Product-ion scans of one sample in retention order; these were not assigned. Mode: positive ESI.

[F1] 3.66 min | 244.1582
242.151 <31.8>, 202.074 <7.5>, 200.058 <9.7>, 199.068 <11.4>, 187.060 <12.7>, 186.079 <16.6>, 185.087 <7.8>, 184.074 <32.5>, 176.068 <19.5>, 175.064 <55.9>, 174.051 <51.0>, 173.082 <19.8>, 172.075 <62.7>, 162.048 <10.7>, 160.078 <10.7>, 159.069 <100.0>, 158.060 <11.0>, 147.069 <39.6>

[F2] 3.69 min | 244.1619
242.148 <16.1>, 216.147 <8.8>, 198.107 <7.8>, 188.070 <18.9>, 186.079 <14.8>, 185.081 <34.4>, 184.077 <22.4>, 176.062 <11.1>, 175.065 <37.5>, 173.078 <14.1>, 172.079 <29.9>, 162.057 <6.5>, 160.068 <24.4>, 159.070 <100.0>, 158.059 <10.1>, 147.068 <11.3>, 146.060 <12.1>, 145.054 <7.5>

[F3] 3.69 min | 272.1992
272.202 <100.0>, 270.186 <57.0>, 198.089 <7.6>, 188.068 <7.1>, 186.083 <10.9>, 185.083 <17.5>, 184.074 <34.2>, 183.072 <4.8>, 175.062 <15.9>, 174.086 <10.2>, 172.077 <22.6>, 169.082 <5.1>, 168.077 <9.2>, 166.090 <7.2>, 162.065 <5.8>, 159.069 <72.3>, 146.057 <7.1>, 117.056 <4.9>

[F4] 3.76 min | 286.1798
286.180 <98.1>, 270.188 <79.8>, 240.132 <13.4>, 199.094 <16.8>, 198.091 <34.0>, 186.055 <15.7>, 185.080 <28.4>, 184.073 <30.6>, 175.065 <43.7>, 173.078 <17.5>, 172.079 <19.4>, 167.077 <14.9>, 162.053 <20.5>, 159.069 <100.0>, 158.057 <13.8>, 133.057 <13.8>, 132.044 <13.4>, 102.086 <13.1>

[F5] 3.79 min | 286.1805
286.180 <70.8>, 270.187 <100.0>, 264.256 <13.0>, 240.131 <17.6>, 198.093 <53.9>, 188.073 <12.7>, 186.086 <26.4>, 185.084 <13.0>, 184.071 <54.2>, 176.068 <13.4>, 175.065 <12.7>, 172.077 <24.3>, 162.052 <14.4>, 160.075 <34.9>, 159.066 <35.9>, 158.062 <16.6>, 156.076 <16.2>, 151.978 <18.3>

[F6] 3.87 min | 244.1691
244.171 <100.0>, 242.156 <14.3>, 200.068 <12.0>, 198.089 <4.4>, 188.070 <5.2>, 186.057 <8.7>, 185.087 <10.1>, 184.075 <37.0>, 183.097 <3.4>, 181.102 <3.6>, 175.064 <26.5>, 174.055 <4.9>, 172.076 <23.5>, 162.056 <4.9>, 160.071 <9.1>, 159.067 <66.0>, 146.063 <3.2>, 130.064 <3.4>

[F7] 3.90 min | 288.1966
288.196 <100.0>, 286.178 <78.1>, 271.193 <16.8>, 270.187 <84.2>, 226.128 <7.5>, 202.089 <10.0>, 199.096 <17.4>, 198.093 <27.0>, 186.078 <10.4>, 185.080 <8.0>, 184.075 <39.0>, 183.068 <9.5>, 175.065 <29.2>, 172.077 <25.9>, 162.054 <8.4>, 160.080 <11.0>, 159.069 <50.5>, 146.062 <14.4>

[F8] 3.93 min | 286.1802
286.182 <100.0>, 270.188 <14.3>, 254.156 <14.7>, 212.107 <18.0>, 199.101 <12.6>, 198.090 <52.4>, 186.053 <19.1>, 184.077 <31.2>, 183.063 <17.1>, 176.066 <11.5>, 175.060 <25.8>, 174.054 <14.5>, 173.076 <13.8>, 172.074 <30.7>, 162.053 <10.6>, 159.069 <56.2>, 158.063 <31.0>, 146.059 <15.1>

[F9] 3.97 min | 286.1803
286.181 <100.0>, 270.179 <11.6>, 268.171 <10.9>, 212.102 <9.9>, 199.097 <8.8>, 198.096 <43.9>, 196.078 <16.2>, 186.076 <10.3>, 185.082 <23.1>, 184.076 <68.9>, 183.067 <26.9>, 175.064 <40.7>, 172.080 <17.9>, 162.059 <16.0>, 160.070 <9.9>, 159.069 <55.3>, 158.059 <17.7>, 146.059 <17.0>

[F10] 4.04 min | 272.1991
272.202 <100.0>, 270.186 <34.8>, 199.099 <2.8>, 198.091 <5.1>, 188.070 <5.3>, 186.092 <11.5>, 185.083 <14.2>, 184.077 <37.1>, 175.065 <4.1>, 173.086 <3.6>, 172.076 <27.7>, 169.082 <2.3>, 168.083 <4.9>, 162.053 <2.8>, 160.073 <3.5>, 159.069 <46.9>, 158.061 <3.2>, 146.059 <3.1>

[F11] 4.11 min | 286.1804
286.182 <100.0>, 284.198 <10.8>, 212.103 <7.8>, 200.099 <6.3>, 199.095 <6.2>, 198.091 <25.7>, 188.070 <8.4>, 186.060 <9.0>, 185.087 <7.4>, 184.076 <26.2>, 177.067 <5.3>, 176.070 <6.3>, 175.061 <27.1>, 174.055 <6.9>, 172.072 <13.7>, 162.059 <10.0>, 159.067 <54.3>, 146.055 <8.5>

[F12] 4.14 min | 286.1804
286.181 <100.0>, 284.203 <6.2>, 199.094 <8.5>, 198.091 <34.4>, 186.087 <20.7>, 185.080 <13.9>, 184.075 <27.0>, 183.069 <13.2>, 176.066 <5.6>, 175.064 <18.1>, 174.055 <12.6>, 172.079 <15.7>, 162.057 <10.6>, 160.071 <7.2>, 159.067 <64.6>, 158.060 <10.9>, 146.054 <10.9>, 144.050 <6.7>

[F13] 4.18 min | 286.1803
286.181 <100.0>, 199.097 <8.5>, 198.090 <39.5>, 188.077 <8.2>, 186.067 <13.1>, 185.080 <11.6>, 184.076 <34.4>, 183.065 <12.4>, 176.067 <5.3>, 175.063 <22.7>, 174.056 <6.4>, 172.075 <21.6>, 168.083 <7.1>, 162.057 <25.4>, 160.073 <8.4>, 159.067 <47.7>, 158.058 <17.7>, 146.060 <7.5>

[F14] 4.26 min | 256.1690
256.170 <45.6>, 252.950 <13.5>, 211.089 <7.9>, 202.081 <12.6>, 201.079 <14.2>, 189.088 <9.0>, 188.064 <10.6>, 187.056 <8.1>, 186.057 <100.0>, 185.083 <13.1>, 184.077 <37.7>, 175.065 <63.4>, 172.077 <24.8>, 170.056 <8.3>, 159.072 <15.6>, 147.066 <11.1>, 146.064 <10.6>, 120.047 <7.9>

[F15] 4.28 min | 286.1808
286.179 <100.0>, 284.197 <7.7>, 212.105 <9.2>, 199.098 <7.4>, 198.092 <51.1>, 186.061 <11.7>, 185.082 <10.0>, 184.076 <44.6>, 183.067 <15.9>, 176.073 <6.9>, 175.063 <33.6>, 174.056 <12.0>, 172.076 <21.1>, 162.054 <18.9>, 160.071 <8.9>, 159.070 <50.8>, 158.060 <16.9>, 146.059 <12.2>

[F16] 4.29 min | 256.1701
256.167 <70.6>, 230.926 <8.5>, 214.086 <13.2>, 202.090 <8.5>, 200.072 <20.3>, 189.079 <8.0>, 188.072 <22.3>, 186.057 <100.0>, 185.086 <30.6>, 184.076 <57.1>, 176.078 <8.0>, 175.062 <57.4>, 172.074 <38.6>, 168.075 <10.5>, 161.052 <8.9>, 160.074 <14.1>, 159.069 <60.5>, 147.071 <17.4>

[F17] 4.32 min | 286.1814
286.181 <100.0>, 240.141 <9.4>, 226.124 <4.9>, 199.098 <7.8>, 198.091 <53.2>, 188.070 <7.0>, 185.083 <13.3>, 184.077 <34.4>, 183.071 <17.6>, 176.070 <9.0>, 175.064 <18.5>, 174.056 <6.0>, 172.076 <21.7>, 162.054 <12.1>, 160.076 <8.3>, 159.068 <35.8>, 158.061 <12.7>, 146.061 <5.3>

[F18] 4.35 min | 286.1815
286.182 <100.0>, 284.204 <7.5>, 226.126 <10.4>, 212.107 <10.6>, 199.097 <10.2>, 198.093 <55.3>, 188.071 <8.5>, 185.082 <9.6>, 184.076 <45.3>, 183.069 <15.0>, 175.063 <31.1>, 174.056 <10.8>, 173.082 <6.0>, 172.077 <24.5>, 162.056 <10.4>, 160.073 <5.9>, 159.069 <56.2>, 158.060 <14.3>

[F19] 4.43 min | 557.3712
358.750 <4.6>, 288.198 <31.4>, 287.180 <27.4>, 286.179 <64.6>, 285.210 <4.5>, 274.177 <6.6>, 273.206 <7.6>, 272.201 <90.3>, 271.184 <13.5>, 270.186 <100.0>, 268.166 <4.2>, 230.152 <4.3>

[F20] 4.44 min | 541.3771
274.198 <4.5>, 273.202 <16.9>, 272.201 <54.5>, 271.187 <16.3>, 270.185 <100.0>

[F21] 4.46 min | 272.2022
272.202 <100.0>, 270.186 <47.2>, 198.092 <3.0>, 186.089 <5.9>, 185.082 <13.1>, 184.076 <27.1>, 175.064 <5.0>, 173.081 <5.1>, 172.076 <20.6>, 168.081 <3.9>, 160.071 <5.2>, 159.069 <44.0>

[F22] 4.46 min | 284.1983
240.137 <8.0>, 212.108 <14.7>, 199.094 <8.9>, 198.091 <100.0>, 188.070 <8.3>, 186.058 <33.1>, 185.083 <10.6>, 184.076 <66.7>, 183.067 <30.5>, 176.067 <7.8>, 175.063 <43.1>, 174.053 <16.1>, 172.076 <47.5>, 162.055 <29.4>, 160.074 <20.0>, 159.069 <47.6>, 158.060 <29.6>, 146.061 <12.7>

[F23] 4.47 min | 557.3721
289.199 <10.8>, 288.197 <37.5>, 287.182 <8.5>, 286.180 <47.6>, 273.207 <14.3>, 272.201 <69.0>, 271.189 <12.4>, 270.186 <100.0>, 162.055 <4.2>

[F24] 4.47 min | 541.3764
273.207 <8.0>, 272.201 <56.3>, 271.190 <15.5>, 270.185 <100.0>

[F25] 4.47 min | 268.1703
198.091 <12.8>, 186.090 <12.6>, 185.083 <50.9>, 184.076 <100.0>, 172.075 <22.7>, 168.081 <10.2>, 160.072 <4.7>, 159.068 <54.0>

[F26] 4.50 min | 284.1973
240.138 <11.6>, 212.105 <11.9>, 202.088 <15.8>, 199.096 <17.7>, 198.091 <100.0>, 188.070 <17.3>, 186.061 <30.2>, 185.086 <17.5>, 184.075 <86.0>, 183.069 <31.0>, 175.063 <34.5>, 174.053 <24.3>, 172.078 <18.5>, 162.056 <24.3>, 160.074 <16.8>, 159.069 <77.1>, 158.061 <21.6>, 146.060 <15.8>

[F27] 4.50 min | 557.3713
298.226 <5.5>, 289.200 <5.9>, 288.197 <50.3>, 287.189 <19.1>, 286.184 <45.2>, 273.202 <10.2>, 272.201 <65.8>, 271.191 <18.3>, 270.187 <100.0>, 172.074 <5.5>, 162.057 <6.0>

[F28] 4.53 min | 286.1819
286.182 <100.0>, 270.186 <7.0>, 212.107 <7.3>, 199.097 <9.4>, 198.092 <41.7>, 188.072 <9.9>, 186.083 <10.3>, 185.082 <9.8>, 184.076 <44.7>, 183.068 <9.6>, 176.070 <8.2>, 175.063 <31.3>, 172.076 <25.8>, 162.056 <23.1>, 160.076 <7.5>, 159.070 <83.7>, 158.061 <11.8>, 146.060 <8.8>

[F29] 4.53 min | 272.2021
272.203 <100.0>, 270.187 <47.0>, 198.091 <3.0>, 186.089 <4.9>, 185.083 <15.3>, 184.077 <25.8>, 175.065 <4.8>, 173.080 <4.6>, 172.076 <23.1>, 168.082 <3.2>, 160.073 <4.0>, 159.069 <33.7>

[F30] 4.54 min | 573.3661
298.222 <10.4>, 289.195 <8.4>, 288.197 <51.8>, 287.183 <18.7>, 286.181 <100.0>, 284.201 <7.8>, 160.075 <5.3>, 159.068 <4.0>

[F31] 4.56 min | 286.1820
286.182 <100.0>, 284.200 <10.7>, 212.105 <7.3>, 199.097 <8.4>, 198.091 <49.5>, 188.069 <11.6>, 186.079 <14.5>, 185.083 <12.3>, 184.075 <41.7>, 183.066 <9.3>, 176.069 <9.1>, 175.063 <37.1>, 174.056 <6.6>, 172.076 <27.3>, 162.055 <18.6>, 159.069 <73.5>, 158.060 <13.2>, 146.060 <7.4>

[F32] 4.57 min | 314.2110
314.210 <100.0>, 312.196 <16.2>, 212.112 <15.2>, 202.088 <15.0>, 198.088 <19.1>, 188.074 <27.8>, 186.095 <20.8>, 185.082 <16.4>, 184.073 <22.5>, 176.069 <18.8>, 175.062 <14.0>, 174.051 <13.3>, 172.075 <44.7>, 162.058 <18.4>, 161.092 <8.5>, 160.066 <16.2>, 159.067 <65.7>, 146.057 <11.8>

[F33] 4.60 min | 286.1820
286.181 <100.0>, 284.200 <17.1>, 226.123 <6.7>, 212.108 <6.8>, 199.096 <9.8>, 198.091 <60.1>, 188.070 <9.0>, 186.082 <10.1>, 185.082 <11.3>, 184.077 <32.4>, 183.067 <10.4>, 175.063 <43.1>, 172.076 <23.7>, 162.055 <17.9>, 160.071 <9.3>, 159.068 <80.3>, 158.059 <14.5>, 146.062 <6.1>

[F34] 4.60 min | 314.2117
314.212 <100.0>, 312.193 <7.4>, 297.210 <7.1>, 245.105 <7.4>, 199.102 <12.6>, 198.092 <13.2>, 197.077 <9.6>, 188.068 <8.0>, 186.056 <7.1>, 185.083 <14.5>, 184.074 <53.8>, 183.072 <9.7>, 176.071 <9.1>, 175.065 <19.1>, 174.060 <6.8>, 172.076 <36.1>, 159.069 <53.6>, 158.058 <10.0>

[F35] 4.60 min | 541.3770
273.202 <12.3>, 272.201 <93.2>, 271.189 <19.7>, 270.187 <100.0>

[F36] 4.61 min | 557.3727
289.197 <9.1>, 288.199 <33.0>, 287.179 <11.6>, 286.181 <48.8>, 284.198 <7.6>, 273.207 <16.1>, 272.204 <100.0>, 271.188 <21.8>, 270.186 <98.8>, 198.092 <4.0>

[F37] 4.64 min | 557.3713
288.198 <32.3>, 287.183 <8.4>, 286.182 <31.8>, 284.201 <6.2>, 273.207 <12.6>, 272.204 <100.0>, 271.185 <8.9>, 270.187 <30.8>

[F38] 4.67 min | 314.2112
314.213 <100.0>, 296.199 <6.1>, 216.109 <5.9>, 202.086 <9.4>, 200.102 <6.2>, 198.088 <7.1>, 196.074 <8.2>, 186.087 <13.7>, 185.084 <8.0>, 184.074 <25.5>, 176.070 <6.0>, 175.062 <9.8>, 174.055 <5.6>, 172.077 <23.1>, 162.055 <10.1>, 160.073 <9.5>, 159.066 <57.9>, 158.061 <12.0>

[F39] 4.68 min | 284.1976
284.196 <32.6>, 202.085 <20.7>, 201.085 <5.8>, 200.073 <8.2>, 199.094 <6.7>, 198.090 <27.2>, 188.071 <14.7>, 187.062 <5.5>, 186.057 <100.0>, 185.085 <9.0>, 184.076 <35.2>, 176.069 <10.1>, 175.063 <82.2>, 174.056 <15.7>, 172.076 <18.8>, 162.056 <11.4>, 159.070 <47.4>, 146.063 <19.1>

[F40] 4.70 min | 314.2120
314.212 <100.0>, 312.197 <8.9>, 296.204 <13.0>, 202.089 <8.4>, 198.091 <15.1>, 188.071 <12.4>, 185.083 <8.6>, 184.075 <25.3>, 183.070 <6.6>, 176.069 <8.4>, 175.064 <15.8>, 174.055 <16.8>, 172.077 <41.0>, 162.056 <15.2>, 160.073 <18.3>, 159.067 <71.7>, 158.060 <17.8>, 146.060 <6.8>

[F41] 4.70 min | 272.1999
272.200 <100.0>, 270.184 <40.5>, 226.032 <2.2>, 201.084 <2.2>, 200.106 <3.4>, 188.070 <2.6>, 186.057 <11.8>, 185.085 <9.7>, 184.076 <21.5>, 175.063 <18.5>, 173.088 <5.1>, 172.077 <20.4>, 168.077 <2.8>, 160.073 <5.5>, 159.069 <34.8>, 158.057 <3.6>, 146.057 <2.0>, 130.067 <3.3>

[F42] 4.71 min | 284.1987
284.203 <27.0>, 202.083 <5.3>, 201.080 <9.4>, 200.073 <10.9>, 198.094 <12.9>, 188.071 <23.0>, 186.056 <100.0>, 185.084 <5.5>, 184.076 <13.8>, 176.066 <8.5>, 175.062 <54.2>, 174.056 <10.4>, 172.077 <12.5>, 160.075 <6.3>, 159.067 <27.4>, 158.063 <6.7>, 147.066 <5.0>, 146.060 <15.0>

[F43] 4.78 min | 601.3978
315.216 <19.3>, 314.212 <100.0>, 312.201 <11.2>, 296.196 <4.6>, 289.197 <5.6>, 288.199 <25.0>

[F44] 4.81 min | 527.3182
527.312 <100.0>, 382.264 <28.3>, 381.264 <32.8>, 359.198 <6.1>, 358.199 <29.6>, 357.190 <68.5>, 329.157 <8.4>, 244.188 <8.0>, 227.087 <6.8>, 212.137 <9.3>, 211.130 <58.8>, 187.056 <4.5>, 183.098 <7.7>, 173.070 <7.1>, 169.052 <6.4>, 117.077 <10.9>

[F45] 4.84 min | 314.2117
314.212 <100.0>, 312.204 <10.2>, 296.205 <5.6>, 210.091 <5.7>, 198.092 <14.3>, 188.071 <14.3>, 185.084 <17.0>, 184.077 <32.2>, 183.069 <5.6>, 176.068 <11.1>, 175.062 <39.7>, 174.054 <11.6>, 172.077 <32.7>, 162.057 <7.9>, 160.070 <9.3>, 159.068 <60.7>, 158.061 <9.5>, 146.062 <7.7>

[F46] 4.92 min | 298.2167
298.217 <100.0>, 296.198 <26.1>, 268.176 <3.3>, 265.179 <4.5>, 211.095 <4.0>, 210.094 <12.8>, 198.090 <3.4>, 196.074 <11.6>, 188.072 <9.4>, 187.121 <3.8>, 186.082 <3.4>, 185.083 <23.9>, 184.073 <17.2>, 173.083 <6.1>, 172.076 <50.3>, 168.078 <7.1>, 159.070 <48.0>, 147.068 <8.2>

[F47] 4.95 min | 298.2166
298.217 <100.0>, 296.198 <16.0>, 212.109 <3.6>, 202.083 <2.1>, 199.108 <2.1>, 198.092 <10.5>, 196.071 <3.1>, 186.090 <4.6>, 185.083 <12.7>, 184.075 <20.4>, 183.067 <2.7>, 174.075 <2.0>, 173.080 <9.3>, 172.076 <21.2>, 168.081 <2.8>, 160.077 <3.4>, 159.068 <49.5>

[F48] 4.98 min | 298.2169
298.218 <100.0>, 214.120 <1.8>, 210.092 <6.5>, 200.106 <2.2>, 199.095 <4.3>, 198.092 <7.4>, 197.077 <1.9>, 187.092 <2.4>, 186.090 <9.5>, 185.084 <25.0>, 184.076 <31.9>, 173.080 <4.3>, 172.078 <24.2>, 168.082 <2.7>, 160.072 <2.1>, 159.069 <40.0>, 158.062 <2.5>, 157.081 <1.7>

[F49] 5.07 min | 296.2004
296.200 <19.7>, 210.087 <9.4>, 198.090 <9.8>, 187.104 <4.0>, 186.091 <13.4>, 185.084 <44.4>, 184.075 <100.0>, 183.063 <9.3>, 173.084 <4.7>, 172.076 <22.0>, 168.081 <18.6>, 160.074 <5.5>, 159.068 <43.1>, 146.065 <4.8>, 130.066 <7.1>

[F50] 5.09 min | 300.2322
300.233 <100.0>, 298.216 <58.5>, 186.086 <7.1>, 185.083 <12.8>, 184.076 <21.1>, 173.078 <3.9>, 172.076 <19.7>, 160.072 <4.3>, 159.068 <26.3>

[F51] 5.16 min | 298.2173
298.218 <100.0>, 198.093 <5.0>, 186.088 <8.4>, 185.085 <26.3>, 184.075 <43.6>, 173.079 <5.7>, 172.076 <20.2>, 168.081 <6.8>, 160.075 <4.2>, 159.068 <27.5>, 158.059 <1.9>

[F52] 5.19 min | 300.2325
300.234 <100.0>, 298.218 <52.0>, 198.089 <2.6>, 186.087 <6.7>, 185.083 <11.8>, 184.076 <23.7>, 173.082 <4.6>, 172.076 <19.0>, 168.081 <2.4>, 160.074 <4.5>, 159.069 <32.4>

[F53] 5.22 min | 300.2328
300.234 <100.0>, 298.218 <43.9>, 186.089 <4.1>, 185.082 <8.4>, 184.076 <19.3>, 173.081 <4.9>, 172.077 <19.1>, 168.084 <2.7>, 160.073 <4.9>, 159.069 <34.4>

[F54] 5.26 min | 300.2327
300.233 <100.0>, 298.214 <19.5>, 198.098 <1.6>, 187.073 <1.4>, 186.087 <6.3>, 185.089 <5.1>, 184.076 <12.5>, 177.042 <1.7>, 175.062 <1.9>, 173.083 <7.2>, 172.073 <21.1>, 168.077 <4.4>, 160.068 <3.9>, 159.068 <33.9>

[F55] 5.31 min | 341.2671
325.231 <16.1>, 324.233 <16.1>, 322.209 <12.3>, 229.080 <13.4>, 214.081 <24.3>, 200.107 <20.2>, 198.089 <30.5>, 186.086 <14.0>, 184.078 <31.9>, 176.071 <23.3>, 175.067 <12.3>, 173.078 <16.4>, 172.074 <33.2>, 162.057 <18.8>, 160.075 <31.9>, 159.067 <100.0>, 158.060 <21.9>, 145.096 <12.3>

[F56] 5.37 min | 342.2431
342.244 <100.0>, 340.226 <15.2>, 324.238 <13.8>, 254.169 <7.8>, 244.129 <7.1>, 240.240 <9.6>, 228.150 <7.6>, 214.090 <8.0>, 211.098 <6.8>, 188.064 <7.4>, 185.082 <6.5>, 184.073 <20.8>, 175.063 <27.4>, 173.079 <8.7>, 172.075 <37.3>, 160.084 <8.0>, 159.069 <18.2>, 156.076 <8.2>

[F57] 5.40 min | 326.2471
326.249 <100.0>, 324.233 <18.9>, 256.170 <1.8>, 200.104 <3.8>, 199.095 <4.2>, 198.093 <10.4>, 190.033 <1.9>, 186.089 <2.5>, 185.086 <3.0>, 184.075 <9.1>, 182.090 <1.9>, 177.042 <1.4>, 173.082 <7.7>, 172.076 <21.3>, 160.078 <3.5>, 159.068 <7.2>, 146.028 <3.1>, 120.045 <1.1>

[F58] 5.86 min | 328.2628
328.260 <100.0>, 326.251 <61.1>, 299.037 <7.9>, 242.170 <9.8>, 213.112 <8.1>, 207.043 <7.6>, 198.089 <12.4>, 190.040 <12.9>, 186.090 <17.7>, 185.078 <9.3>, 184.077 <22.0>, 174.036 <7.2>, 172.075 <15.3>, 162.048 <7.4>, 160.075 <7.2>, 159.064 <14.6>, 145.050 <10.7>, 81.066 <8.1>

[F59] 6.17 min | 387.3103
385.324 <4.4>, 346.114 <8.0>, 326.333 <18.3>, 325.330 <16.8>, 324.326 <100.0>, 261.228 <7.7>, 260.158 <7.7>, 181.156 <9.1>, 163.149 <18.0>, 153.127 <20.3>, 127.053 <8.9>, 111.119 <6.2>, 97.068 <8.0>, 95.087 <13.3>, 93.084 <12.7>, 83.046 <9.4>

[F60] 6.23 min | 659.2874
659.279 <100.0>, 578.119 <6.9>, 525.022 <4.4>, 395.110 <4.4>, 391.154 <5.8>, 359.306 <5.2>, 308.155 <4.0>, 288.213 <6.9>, 241.188 <5.2>, 170.072 <4.6>

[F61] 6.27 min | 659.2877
659.286 <100.0>, 581.235 <7.2>, 417.229 <8.3>, 391.176 <9.2>, 361.157 <12.9>, 344.173 <9.5>, 340.787 <12.6>, 333.996 <5.5>, 325.179 <6.9>, 301.080 <6.3>, 290.013 <7.5>, 286.193 <7.2>, 256.889 <6.9>, 163.105 <11.5>

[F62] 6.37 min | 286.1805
286.184 <100.0>, 284.192 <5.8>, 272.203 <4.8>, 202.089 <11.9>, 201.086 <8.9>, 200.072 <5.7>, 189.076 <8.3>, 188.071 <13.9>, 187.061 <5.4>, 186.056 <51.7>, 185.096 <4.5>, 175.063 <62.3>, 172.082 <6.7>, 159.069 <11.4>, 157.049 <4.8>, 148.075 <5.3>, 146.061 <11.0>, 136.051 <5.3>

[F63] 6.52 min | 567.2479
567.253 <34.5>, 565.428 <6.5>, 399.059 <6.5>, 394.365 <5.2>, 368.341 <6.1>, 354.899 <5.8>, 338.404 <5.8>, 311.286 <5.6>, 296.065 <9.9>, 295.062 <19.2>, 294.063 <100.0>, 286.182 <9.6>, 284.299 <10.5>, 266.073 <5.4>, 265.260 <18.2>, 226.953 <5.6>, 149.141 <6.1>, 135.119 <6.3>

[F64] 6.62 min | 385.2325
383.315 <15.3>, 382.309 <18.8>, 345.249 <5.8>, 338.344 <12.8>, 326.329 <6.0>, 325.328 <17.5>, 324.327 <100.0>, 303.291 <6.5>, 278.695 <4.2>, 266.259 <5.1>, 247.245 <4.2>, 242.904 <5.3>, 205.191 <6.7>, 191.189 <6.0>, 170.155 <7.9>, 167.151 <4.4>, 139.116 <4.7>

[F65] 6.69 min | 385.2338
383.290 <7.7>, 382.322 <14.3>, 341.211 <8.2>, 325.335 <27.2>, 324.327 <100.0>, 312.241 <7.4>, 298.178 <7.1>, 287.121 <6.3>, 186.094 <6.9>, 183.115 <6.0>, 177.169 <8.0>, 156.139 <6.0>, 109.093 <9.6>

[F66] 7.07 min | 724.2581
686.233 <5.9>, 685.234 <36.1>, 684.234 <22.4>, 683.233 <100.0>, 668.209 <5.4>, 667.197 <10.1>, 627.162 <4.6>, 415.107 <8.1>, 359.051 <7.0>

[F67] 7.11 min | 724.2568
721.334 <4.4>, 686.234 <8.9>, 685.232 <40.2>, 684.228 <35.4>, 683.236 <100.0>, 669.198 <4.2>, 668.200 <5.3>, 667.205 <7.8>, 549.210 <4.7>, 433.109 <4.2>, 359.044 <4.1>, 333.042 <4.4>, 241.200 <5.1>

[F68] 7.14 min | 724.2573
686.229 <9.4>, 685.231 <46.8>, 684.233 <24.5>, 683.232 <100.0>, 669.202 <6.5>, 667.198 <10.4>, 433.124 <5.0>, 415.111 <7.7>

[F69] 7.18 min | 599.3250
599.328 <100.0>, 455.231 <1.3>, 417.218 <1.1>, 344.127 <1.2>, 329.089 <1.7>, 310.275 <1.2>, 285.268 <1.0>, 285.160 <1.1>, 262.137 <1.2>, 261.174 <1.5>, 260.167 <19.3>, 258.166 <1.0>, 211.173 <1.1>, 187.061 <1.1>, 186.060 <1.0>, 175.072 <1.1>, 116.065 <1.3>, 84.078 <1.0>

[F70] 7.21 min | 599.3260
599.328 <100.0>, 592.214 <1.1>, 554.355 <1.0>, 379.147 <1.0>, 331.741 <1.0>, 317.195 <1.2>, 309.130 <1.2>, 308.111 <1.2>, 301.224 <0.8>, 300.108 <0.8>, 296.200 <1.5>, 288.192 <1.1>, 286.177 <3.0>, 270.177 <0.9>, 261.170 <3.7>, 260.164 <15.3>, 227.962 <0.8>, 198.098 <1.0>

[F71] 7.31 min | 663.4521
663.458 <8.0>, 609.410 <5.3>, 608.397 <14.0>, 607.390 <28.6>, 552.338 <21.4>, 551.329 <79.1>, 497.280 <7.0>, 496.271 <18.6>, 495.265 <100.0>, 440.206 <21.1>, 439.204 <48.7>, 384.143 <4.5>, 383.142 <32.5>, 363.179 <4.5>, 327.078 <14.3>, 307.108 <7.5>, 251.049 <4.1>

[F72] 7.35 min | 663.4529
608.395 <12.3>, 607.390 <21.7>, 552.328 <30.6>, 551.329 <81.3>, 496.273 <27.9>, 495.265 <100.0>, 440.200 <20.6>, 439.203 <94.2>, 384.143 <9.9>, 383.140 <49.6>, 363.169 <8.6>, 327.078 <11.2>, 147.120 <5.7>

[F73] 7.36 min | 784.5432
663.448 <5.7>, 607.377 <4.2>, 552.316 <6.6>, 551.310 <5.0>, 495.259 <12.1>, 133.094 <6.4>, 124.089 <7.9>, 123.094 <14.7>, 122.099 <100.0>

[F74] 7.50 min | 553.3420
551.629 <35.1>, 550.628 <40.1>, 515.280 <5.0>, 499.288 <10.7>, 498.285 <17.1>, 497.280 <100.0>, 482.063 <4.6>, 445.340 <4.3>, 442.224 <6.2>, 441.211 <12.1>, 352.247 <5.3>, 299.344 <8.9>, 298.335 <10.0>, 286.171 <5.2>, 275.109 <5.0>, 232.128 <4.8>, 186.049 <4.8>, 108.083 <4.8>

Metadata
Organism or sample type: Pseudomonas aeruginosa
Mass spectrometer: microTOF LC
Preparation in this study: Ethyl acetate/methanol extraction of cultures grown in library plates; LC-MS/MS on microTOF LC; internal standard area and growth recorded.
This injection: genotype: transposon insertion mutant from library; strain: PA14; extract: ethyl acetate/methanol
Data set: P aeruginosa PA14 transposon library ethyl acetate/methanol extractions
